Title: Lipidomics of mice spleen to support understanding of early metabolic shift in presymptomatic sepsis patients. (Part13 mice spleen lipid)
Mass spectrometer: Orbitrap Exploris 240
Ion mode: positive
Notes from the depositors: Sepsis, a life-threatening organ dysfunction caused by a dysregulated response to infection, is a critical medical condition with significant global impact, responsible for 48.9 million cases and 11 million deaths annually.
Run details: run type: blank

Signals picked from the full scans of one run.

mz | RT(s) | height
323.184 | 38 | 5.1e4
253.142 | 38 | 5.0e4
260.203 | 39 | 1.7e5
289.201 | 39 | 1.1e5
281.174 | 39 | 9.6e4
211.133 | 39 | 5.7e4
266.928 | 39 | 5.2e4
293.174 | 39 | 5.0e4
384.296 | 39 | 2.2e5
264.232 | 39 | 1.3e5
480.850 | 39 | 7.6e4
265.180 | 39 | 6.7e4
225.148 | 39 | 6.5e4
367.295 | 39 | 6.5e4
232.227 | 39 | 6.3e4
244.191 | 39 | 6.0e4
239.164 | 39 | 5.5e4
267.158 | 39 | 5.1e4
304.263 | 40 | 2.1e5
207.159 | 40 | 9.6e4
389.254 | 40 | 5.3e4
447.282 | 40 | 4.8e4
265.201 | 41 | 1.2e5
309.206 | 41 | 7.3e4
412.290 | 41 | 7.0e4
291.195 | 41 | 6.2e4
248.222 | 41 | 5.8e4
209.154 | 41 | 5.7e4
290.269 | 41 | 2.1e5
250.178 | 41 | 1.6e5
323.243 | 41 | 1.2e5
381.311 | 41 | 9.0e4
425.311 | 41 | 7.1e4
290.250 | 41 | 7.1e4
356.279 | 41 | 6.3e4
211.169 | 41 | 5.3e4
498.363 | 42 | 1.8e5
500.380 | 42 | 1.7e5
306.264 | 42 | 1.7e5
313.097 | 42 | 8.0e4
214.217 | 42 | 5.5e4
470.332 | 42 | 5.4e4
559.424 | 42 | 5.1e4
398.311 | 43 | 1.0e5
288.234 | 43 | 1.0e5
283.190 | 43 | 7.6e4
556.406 | 43 | 5.0e4
237.185 | 44 | 8.3e4
260.258 | 44 | 8.0e4
219.138 | 44 | 7.3e4
484.348 | 44 | 6.6e4
260.222 | 44 | 2.0e5
330.264 | 44 | 7.0e4
223.169 | 44 | 5.3e4
306.290 | 44 | 4.8e4
474.285 | 45 | 2.0e5
432.238 | 45 | 1.8e5
456.353 | 45 | 1.0e5
285.206 | 45 | 8.5e4
213.146 | 45 | 6.7e4
542.390 | 45 | 4.9e4
276.253 | 46 | 9.5e4
293.232 | 46 | 9.0e4
249.185 | 46 | 1.3e5
674.505 | 46 | 6.3e4
416.215 | 47 | 2.1e5
318.282 | 47 | 1.8e5
453.167 | 47 | 1.2e5
374.164 | 47 | 6.4e4
475.288 | 47 | 6.1e4
387.193 | 48 | 1.4e5
343.295 | 48 | 1.2e5
351.274 | 48 | 8.1e4
368.301 | 48 | 7.5e4
319.284 | 48 | 7.7e4
437.194 | 49 | 1.9e5
302.269 | 49 | 1.2e5
313.237 | 49 | 1.0e5
269.211 | 49 | 9.9e4
358.295 | 49 | 8.1e4
251.200 | 49 | 7.9e4
436.149 | 49 | 4.9e4
203.086 | 50 | 1.0e5
375.322 | 50 | 8.7e4
214.253 | 50 | 7.1e4
384.311 | 50 | 6.2e4
839.625 | 50 | 6.0e4
283.227 | 50 | 5.7e4
573.860 | 50 | 5.3e4
300.915 | 50 | 4.8e4
386.327 | 50 | 4.8e4
316.265 | 50 | 1.8e5
426.342 | 50 | 1.8e5
242.248 | 50 | 8.1e4
442.272 | 50 | 5.4e4
315.269 | 50 | 5.1e4
316.284 | 51 | 8.1e4
311.222 | 51 | 6.7e4
260.258 | 51 | 5.8e4
362.886 | 52 | 5.6e4
